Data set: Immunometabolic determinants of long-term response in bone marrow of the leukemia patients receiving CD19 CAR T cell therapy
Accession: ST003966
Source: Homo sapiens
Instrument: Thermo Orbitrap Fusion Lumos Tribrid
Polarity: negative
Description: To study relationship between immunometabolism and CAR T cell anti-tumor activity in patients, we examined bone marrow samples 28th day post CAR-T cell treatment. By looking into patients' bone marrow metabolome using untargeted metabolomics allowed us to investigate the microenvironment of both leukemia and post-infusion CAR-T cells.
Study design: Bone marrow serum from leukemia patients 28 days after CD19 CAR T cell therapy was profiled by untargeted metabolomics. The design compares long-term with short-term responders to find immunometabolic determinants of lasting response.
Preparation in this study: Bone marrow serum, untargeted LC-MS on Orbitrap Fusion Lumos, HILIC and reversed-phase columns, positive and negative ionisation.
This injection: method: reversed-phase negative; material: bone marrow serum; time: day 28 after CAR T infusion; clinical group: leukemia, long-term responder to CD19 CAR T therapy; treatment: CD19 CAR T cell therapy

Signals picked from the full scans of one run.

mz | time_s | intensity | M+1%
437.043 | 561 | 2.6e5 | -
372.991 | 562 | 1.1e6 | -
360.992 | 562 | 6.5e5 | -
368.979 | 562 | 3.9e5 | -
445.049 | 562 | 3.0e5 | -
129.056 | 562 | 2.5e5 | -
494.325 | 563 | 8.2e5 | -
433.030 | 563 | 5.6e5 | -
412.986 | 563 | 4.6e5 | -
436.986 | 563 | 3.8e5 | -
591.028 | 563 | 3.7e5 | -
266.987 | 563 | 3.2e5 | -
471.046 | 563 | 3.2e5 | -
390.984 | 563 | 2.7e5 | -
194.988 | 563 | 2.7e5 | -
130.993 | 563 | 2.7e5 | -
599.035 | 564 | 3.9e5 | -
143.071 | 564 | 2.4e5 | -
447.008 | 565 | 1.0e6 | -
452.999 | 565 | 9.0e5 | -
464.999 | 565 | 7.8e5 | -
493.030 | 565 | 6.9e5 | -
471.027 | 565 | 6.4e5 | -
375.026 | 565 | 5.0e5 | -
465.037 | 565 | 4.1e5 | -
575.035 | 565 | 3.3e5 | -
312.172 | 565 | 3.1e5 | -
481.314 | 565 | 2.5e5 | -
419.014 | 566 | 8.8e5 | -
523.040 | 566 | 5.1e5 | -
455.034 | 566 | 4.7e5 | -
571.041 | 566 | 4.1e5 | -
492.993 | 566 | 3.9e5 | -
481.050 | 566 | 3.4e5 | -
145.931 | 566 | 2.8e5 | -
197.003 | 566 | 2.4e5 | -
573.018 | 566 | 3.4e5 | -
548.999 | 566 | 2.6e5 | -
595.022 | 567 | 3.3e5 | -
547.040 | 567 | 3.0e5 | -
